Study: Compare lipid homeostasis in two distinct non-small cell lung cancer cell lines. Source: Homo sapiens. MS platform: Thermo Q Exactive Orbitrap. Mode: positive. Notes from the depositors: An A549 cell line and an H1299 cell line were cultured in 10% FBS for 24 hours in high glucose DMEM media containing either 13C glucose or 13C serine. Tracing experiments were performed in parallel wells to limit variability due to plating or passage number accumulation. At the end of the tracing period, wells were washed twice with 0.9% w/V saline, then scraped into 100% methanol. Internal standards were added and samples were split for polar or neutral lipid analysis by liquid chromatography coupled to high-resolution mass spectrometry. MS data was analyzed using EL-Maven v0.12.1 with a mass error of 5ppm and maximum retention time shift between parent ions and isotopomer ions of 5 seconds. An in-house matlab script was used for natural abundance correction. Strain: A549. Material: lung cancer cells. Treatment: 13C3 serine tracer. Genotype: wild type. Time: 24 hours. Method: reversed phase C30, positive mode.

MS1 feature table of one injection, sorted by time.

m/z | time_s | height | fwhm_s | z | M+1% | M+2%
371.0539 | 857 | 4.4e5 | 2 | - | - | -
449.2938 | 857 | 4.2e5 | 3 | - | - | -
590.4326 | 857 | 4.2e5 | 2 | - | - | -
667.6046 | 857 | 4.1e5 | 3 | 1 | 38 | -
797.6852 | 857 | 4.1e5 | 4 | - | - | -
758.7126 | 857 | 4.0e5 | 2 | - | - | -
548.3864 | 857 | 3.9e5 | 2 | - | - | -
744.6973 | 857 | 3.9e5 | 3 | - | - | -
478.3878 | 857 | 3.4e5 | 2 | - | - | -
400.3205 | 857 | 3.3e5 | 2 | 1 | 36 | -
740.7263 | 857 | 3.2e5 | 3 | - | - | -
1028.9327 | 857 | 3.2e5 | 2 | 1 | 82 | -
475.2968 | 857 | 3.1e5 | 3 | - | - | -
806.2621 | 857 | 3.1e5 | 2 | - | - | -
829.5864 | 857 | 3.0e5 | 7 | 1 | 76 | -
389.0645 | 857 | 2.9e5 | 2 | - | - | -
788.6097 | 857 | 2.9e5 | 3 | - | - | -
695.6663 | 857 | 2.8e5 | 2 | - | - | -
672.5259 | 857 | 2.7e5 | 3 | - | - | -
486.4306 | 857 | 2.7e5 | 2 | - | - | -
420.2961 | 857 | 2.6e5 | 2 | - | - | -
441.2977 | 857 | 2.5e5 | 2 | - | - | -
558.4204 | 857 | 2.5e5 | 3 | - | - | -
715.5990 | 857 | 2.5e5 | 3 | - | - | -
417.3765 | 857 | 2.4e5 | 3 | - | - | -
846.6511 | 857 | 2.4e5 | 2 | - | - | -
697.5888 | 857 | 2.2e5 | 10 | - | - | -
696.6685 | 857 | 2.1e5 | 3 | - | - | -
432.2743 | 857 | 2.1e5 | 2 | - | - | -
287.2149 | 857 | 2.1e5 | 2 | - | - | -
904.6937 | 857 | 2.0e5 | 7 | - | - | -
708.5110 | 857 | 2.0e5 | 3 | 1 | 72 | -
830.7702 | 857 | 2.0e5 | 4 | - | - | -
810.5411 | 857 | 2.0e5 | 6 | - | - | -
769.7495 | 857 | 2.0e5 | 3 | - | - | -
576.4171 | 857 | 1.9e5 | 7 | - | - | -
383.2039 | 857 | 1.9e5 | 3 | - | - | -
718.6455 | 857 | 1.9e5 | 3 | - | - | -
526.3163 | 857 | 1.8e5 | 3 | - | - | -
283.0970 | 861 | 8.7e5 | 4 | - | - | -
875.6781 | 861 | 5.7e5 | 4 | 1 | 39 | -
755.7410 | 861 | 2.7e5 | 4 | - | - | -
984.8761 | 861 | 2.4e5 | 4 | - | - | -
638.6267 | 861 | 2.2e5 | 4 | - | - | -
688.6341 | 862 | 2.0e5 | 4 | - | - | -
776.2317 | 866 | 5.9e5 | 5 | 1 | 67 | 61
789.7208 | 867 | 8.0e5 | 22 | 1 | 44 | -
645.6309 | 867 | 4.1e5 | 5 | 1 | 62 | 30
625.5877 | 868 | 8.6e5 | 61 | 1 | 37 | 11
697.6453 | 868 | 7.9e5 | 6 | 1 | 40 | -
875.6797 | 868 | 7.5e5 | 4 | 1 | 66 | 18
384.3254 | 868 | 7.3e5 | 6 | - | - | -
416.3731 | 868 | 6.9e5 | 90 | - | - | -
720.6086 | 868 | 6.7e5 | 4 | - | - | -
804.2643 | 868 | 6.0e5 | 5 | 1 | 67 | 60
725.6883 | 868 | 5.9e5 | 4 | - | - | -
279.0932 | 868 | 5.0e5 | 3 | 1 | 18 | -
777.7178 | 868 | 4.8e5 | 4 | - | - | -
715.6338 | 868 | 4.3e5 | 6 | - | - | -
382.3161 | 868 | 4.0e5 | 4 | - | - | -
740.7265 | 868 | 4.0e5 | 3 | 1 | 55 | -
815.7346 | 868 | 3.8e5 | 3 | 1 | 41 | -
758.6758 | 868 | 3.7e5 | 6 | - | - | -
797.6857 | 868 | 3.4e5 | 4 | - | - | -
695.6659 | 868 | 3.3e5 | 6 | - | - | -
839.7340 | 868 | 2.8e5 | 3 | 1 | 65 | -
773.6891 | 868 | 2.8e5 | 10 | - | - | -
846.6508 | 868 | 2.6e5 | 4 | - | - | -
672.5254 | 868 | 2.5e5 | 4 | - | - | -
795.7075 | 868 | 2.4e5 | 5 | - | - | -
718.6454 | 868 | 2.1e5 | 5 | 1 | 45 | -
767.6052 | 868 | 2.0e5 | 4 | - | - | -
614.4838 | 868 | 1.9e5 | 4 | - | - | -
730.5677 | 868 | 1.9e5 | 6 | - | - | -
788.7239 | 874 | 3.9e5 | 25 | - | - | -
388.3782 | 874 | 2.4e5 | 84 | - | - | -
751.6313 | 874 | 2.3e5 | 16 | 1 | 57 | -
716.6352 | 874 | 1.9e5 | 16 | - | - | -
647.4222 | 881 | 3.2e5 | 12 | - | - | -
711.4936 | 883 | 2.1e5 | 16 | - | - | -
711.6877 | 884 | 3.4e5 | 30 | - | - | -
646.6342 | 884 | 2.0e5 | 14 | - | - | -
421.2848 | 886 | 6.2e5 | 10 | 1 | 30 | -
810.5411 | 890 | 5.2e5 | 36 | 1 | 57 | 48
718.6170 | 891 | 8.7e5 | 90 | - | - | -
710.4901 | 891 | 5.2e5 | 16 | - | - | -
478.3875 | 894 | 4.1e5 | 81 | 1 | 34 | -
450.3575 | 894 | 2.9e5 | 48 | - | - | -
718.6456 | 894 | 1.9e5 | 33 | 1 | 55 | -
748.5490 | 898 | 5.6e5 | 22 | 1 | 43 | 21
538.3212 | 900 | 6.6e5 | 10 | - | - | -
383.3311 | 900 | 4.6e5 | 11 | 1 | 26 | -
674.6196 | 900 | 2.3e5 | 42 | 1 | 52 | -
673.5880 | 900 | 1.9e5 | 67 | - | - | -
448.4357 | 900 | 1.8e5 | 11 | - | - | -
486.4303 | 904 | 4.9e5 | 11 | 1 | 42 | -
808.6061 | 904 | 2.7e5 | 42 | - | - | -
539.3255 | 904 | 1.9e5 | 10 | - | - | -
576.4175 | 905 | 2.1e5 | 10 | 1 | 41 | -
366.3727 | 906 | 8.4e5 | 11 | 1 | 28 | -
